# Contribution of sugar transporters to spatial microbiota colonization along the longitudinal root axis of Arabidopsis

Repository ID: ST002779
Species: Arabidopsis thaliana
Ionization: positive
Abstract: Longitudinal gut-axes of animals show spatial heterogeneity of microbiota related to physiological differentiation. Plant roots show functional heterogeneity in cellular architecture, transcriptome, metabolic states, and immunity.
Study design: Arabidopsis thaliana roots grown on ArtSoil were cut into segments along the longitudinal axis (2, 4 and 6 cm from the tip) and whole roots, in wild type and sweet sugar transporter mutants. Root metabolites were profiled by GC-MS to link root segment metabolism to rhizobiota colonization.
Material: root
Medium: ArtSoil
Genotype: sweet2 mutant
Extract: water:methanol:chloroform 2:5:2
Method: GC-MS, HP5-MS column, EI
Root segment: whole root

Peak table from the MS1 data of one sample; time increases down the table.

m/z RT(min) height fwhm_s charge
246.1 13.92 4.6e3 2 1
230.0 13.92 2.1e3 2 -
271.0 13.92 1.6e3 1 -
231.0 13.92 1.5e3 2 -
315.0 13.92 1.5e3 2 -
270.1 13.93 3.3e3 2 -
227.0 13.93 1.9e3 2 -
255.0 13.93 1.8e3 2 -
199.0 13.96 2.1e3 7 -
174.0 13.97 2.6e3 2 -
142.0 13.97 3.6e3 3 -
203.0 13.97 1.5e3 4 -
157.0 13.99 3.7e3 3 -
256.1 13.99 1.5e3 2 -
258.0 14.00 2.9e3 3 -
292.1 14.00 2.8e3 2 1
163.0 14.00 2.0e3 2 -
99.0 14.00 1.9e3 3 -
333.1 14.00 5.6e3 2 1
171.0 14.00 2.6e3 3 -
190.1 14.00 2.5e3 3 -
219.0 14.00 2.3e3 4 -
141.0 14.00 1.9e3 3 -
223.0 14.00 1.6e3 2 -
305.1 14.01 1.2e4 2 1
129.0 14.01 8.9e3 2 -
221.1 14.01 8.4e3 2 -
285.0 14.01 4.6e3 2 1
319.1 14.01 4.5e3 2 1
115.0 14.01 4.4e3 3 -
185.0 14.01 4.1e3 2 -
201.0 14.01 1.8e3 3 -
95.0 14.01 1.6e3 3 -
151.0 14.01 1.6e3 3 -
183.0 14.01 1.2e4 2 -
257.0 14.01 1.2e4 2 -
217.1 14.01 1.1e4 5 -
231.1 14.01 8.0e3 2 1
67.0 14.01 5.7e3 2 -
143.0 14.01 4.5e3 3 -
229.0 14.01 3.8e3 2 -
189.0 14.01 3.6e3 4 -
259.1 14.01 3.1e3 2 1
245.0 14.01 2.2e3 3 -
287.0 14.01 1.9e3 2 -
437.1 14.01 1.8e3 1 1
111.0 14.01 1.8e3 2 -
133.0 14.01 1.1e4 3 -
303.1 14.01 3.8e3 2 1
215.0 14.01 3.4e3 2 -
301.1 14.01 3.4e3 2 -
222.0 14.01 2.6e3 3 -
246.0 14.02 1.6e3 2 -
281.0 14.03 2.0e3 3 -
266.0 14.03 1.8e3 2 -
242.2 14.07 3.1e3 2 -
256.1 14.08 2.0e3 2 -
255.0 14.08 1.6e3 2 -
346.2 14.08 3.5e3 2 -
144.0 14.08 1.8e3 2 -
160.1 14.08 9.0e3 2 1
132.0 14.08 8.1e3 2 -
129.0 14.08 7.3e3 3 -
146.1 14.08 5.3e3 3 -
145.0 14.08 4.5e3 2 -
262.1 14.08 2.3e3 2 -
201.1 14.08 2.1e3 3 -
66.9 14.08 2.1e3 7 -
300.1 14.08 1.6e3 2 -
243.1 14.08 1.6e3 3 -
257.1 14.09 2.2e3 2 -
204.1 14.09 5.4e3 3 -
191.0 14.09 4.4e3 3 -
230.0 14.09 1.8e3 1 -
331.1 14.09 1.6e3 2 -
218.1 14.10 6.0e3 3 -
118.0 14.11 5.2e3 3 -
224.1 14.11 3.6e3 2 1
209.1 14.11 3.6e3 3 -
231.1 14.11 2.8e3 3 -
333.1 14.12 1.1e4 2 1
292.1 14.12 9.9e3 2 1
219.1 14.12 4.1e3 3 -
305.1 14.12 3.8e3 3 1
277.1 14.12 1.8e3 3 -
173.0 14.20 2.5e3 2 -
174.0 14.20 2.6e3 2 -
316.0 14.21 3.5e3 2 -
379.2 14.26 4.2e3 2 1
146.1 14.27 1.1e4 7 -
141.0 14.27 1.8e3 3 -
114.0 14.28 2.5e3 2 -
98.0 14.28 2.0e3 4 -
191.1 14.28 1.1e4 3 -
204.1 14.28 1.1e4 2 -
132.0 14.28 6.0e3 3 -
102.0 14.28 4.4e3 3 -
99.0 14.28 3.6e3 2 -
226.0 14.28 3.2e3 2 -
171.0 14.28 2.4e3 3 -
274.1 14.28 2.3e3 2 -
305.0 14.28 1.9e3 3 -
154.0 14.28 1.8e3 2 -
112.0 14.28 1.7e3 2 -
164.0 14.28 1.6e3 2 -
235.0 14.28 1.6e3 3 -
101.0 14.28 1.4e4 2 -
172.1 14.28 1.1e4 2 -
72.1 14.28 1.0e4 3 -
205.1 14.28 9.6e3 2 -
230.1 14.28 7.0e3 2 -
244.1 14.28 6.2e3 2 -
228.0 14.28 5.1e3 2 -
272.1 14.28 4.7e3 2 -
215.0 14.28 4.0e3 2 -
61.0 14.28 3.5e3 3 -
128.0 14.28 3.3e3 3 -
304.1 14.28 3.1e3 2 -
192.0 14.28 2.9e3 3 -
84.1 14.28 2.8e3 3 -
206.1 14.28 2.8e3 2 -
289.1 14.28 2.6e3 2 -
273.0 14.28 2.5e3 3 -
261.0 14.28 2.4e3 2 -
168.0 14.28 2.3e3 2 -
303.1 14.28 2.2e3 2 -
185.0 14.28 2.1e3 3 -
161.0 14.28 2.1e3 2 -
301.0 14.28 1.9e3 2 -
187.0 14.28 1.8e3 3 -
285.0 14.28 1.8e3 2 -
111.0 14.28 1.7e3 3 -
88.0 14.28 1.6e3 3 -
276.0 14.28 1.5e3 3 -
189.0 14.29 1.4e4 2 -
176.0 14.29 1.3e4 2 -
116.0 14.29 1.1e4 3 -
264.1 14.29 9.9e3 2 1
218.1 14.29 8.8e3 3 -
232.1 14.29 8.5e3 2 -
156.1 14.29 8.2e3 2 -
258.1 14.29 7.5e3 2 -
214.1 14.29 7.4e3 2 -
288.1 14.29 7.4e3 2 -
163.0 14.29 6.3e3 2 -
406.1 14.29 5.0e3 2 1
190.0 14.29 5.0e3 3 -
115.0 14.29 4.9e3 3 -
200.0 14.29 4.6e3 2 -
142.0 14.29 4.2e3 3 -
233.1 14.29 4.1e3 2 -
422.1 14.29 4.1e3 2 1
113.0 14.29 4.1e3 3 -
229.0 14.29 3.8e3 2 -
135.0 14.29 3.8e3 3 -
256.0 14.29 3.6e3 2 -
177.0 14.29 3.2e3 2 -
104.0 14.29 3.2e3 3 -
186.0 14.29 3.1e3 2 -
259.0 14.29 3.0e3 3 -
170.0 14.29 2.7e3 2 -
201.0 14.29 2.5e3 2 -
160.0 14.29 2.5e3 2 -
66.9 14.29 2.4e3 12 -
155.0 14.29 2.4e3 3 -
391.1 14.29 2.2e3 2 -
183.0 14.29 2.2e3 3 -
331.1 14.29 2.2e3 3 -
300.0 14.29 2.1e3 2 -
286.0 14.29 2.1e3 2 -
202.0 14.29 1.9e3 2 -
346.1 14.29 1.9e3 2 -
151.0 14.29 1.8e3 3 -
306.1 14.29 1.8e3 2 -
182.0 14.29 1.8e3 2 -
260.0 14.29 1.7e3 3 -
278.0 14.29 1.7e3 2 -
68.0 14.29 1.6e3 3 -
392.1 14.29 1.6e3 2 1
193.0 14.29 1.5e3 4 -
257.1 14.29 7.6e3 2 -
188.1 14.29 5.9e3 3 -
332.1 14.29 5.1e3 2 -
216.0 14.29 4.5e3 2 -
234.0 14.29 4.3e3 2 -
203.0 14.29 4.1e3 3 -
378.1 14.29 3.6e3 2 -
83.0 14.29 3.5e3 3 -
169.0 14.29 2.4e3 2 -
242.0 14.29 2.2e3 2 -
302.1 14.29 2.0e3 2 -
262.1 14.29 2.0e3 2 -
362.1 14.29 1.9e3 2 -
198.0 14.29 1.6e3 2 -
357.1 14.31 1.7e3 1 1
275.0 14.32 1.5e3 4 -
211.0 14.33 6.5e3 2 1
227.0 14.33 2.5e3 3 -
293.0 14.34 1.7e3 3 -
335.1 14.35 1.0e4 3 1
